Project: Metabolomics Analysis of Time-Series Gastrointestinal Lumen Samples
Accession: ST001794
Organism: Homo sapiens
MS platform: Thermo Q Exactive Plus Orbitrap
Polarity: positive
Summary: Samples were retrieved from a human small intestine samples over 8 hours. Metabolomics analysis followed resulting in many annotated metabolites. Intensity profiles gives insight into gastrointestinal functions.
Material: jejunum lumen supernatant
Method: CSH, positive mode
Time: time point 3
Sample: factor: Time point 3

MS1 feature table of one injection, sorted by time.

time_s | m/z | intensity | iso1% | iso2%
397 | 210.059 | 1.4e5 | - | -
398 | 214.957 | 1.8e5 | - | -
398 | 213.229 | 1.8e5 | - | -
398 | 346.882 | 1.5e5 | - | -
398 | 524.846 | 1.3e5 | - | -
398 | 383.365 | 1.1e5 | - | -
398 | 624.238 | 1.1e5 | 38 | 34
398 | 587.551 | 5.0e5 | 30 | -
398 | 666.690 | 2.9e5 | 43 | -
398 | 652.674 | 2.8e5 | 47 | -
398 | 568.569 | 1.3e5 | - | -
399 | 626.351 | 1.2e5 | - | -
399 | 158.020 | 1.2e5 | - | -
400 | 565.569 | 7.6e5 | 38 | 5
400 | 214.106 | 3.7e5 | - | -
400 | 610.627 | 2.9e5 | 38 | -
400 | 196.160 | 1.5e5 | - | -
400 | 553.461 | 1.2e5 | - | -
400 | 590.551 | 1.1e5 | - | -
400 | 569.435 | 1.2e5 | - | -
400 | 548.506 | 1.2e5 | - | -
400 | 196.220 | 1.0e5 | - | -
401 | 214.146 | 6.0e5 | - | -
401 | 304.262 | 1.2e5 | - | -
402 | 288.923 | 5.5e5 | - | -
402 | 211.194 | 1.5e5 | - | -
403 | 237.077 | 1.4e5 | - | -
404 | 214.149 | 6.6e5 | - | -
404 | 214.068 | 1.3e5 | - | -
404 | 410.858 | 1.2e5 | - | -
404 | 352.247 | 1.2e5 | - | -
404 | 292.227 | 1.1e5 | - | -
404 | 804.550 | 2.2e5 | - | -
404 | 424.898 | 2.0e5 | - | -
404 | 214.116 | 1.1e5 | - | -
405 | 336.252 | 2.0e5 | - | -
405 | 196.160 | 1.5e5 | - | -
405 | 159.027 | 1.2e5 | - | -
405 | 173.079 | 1.8e5 | - | -
405 | 717.389 | 1.5e5 | 57 | -
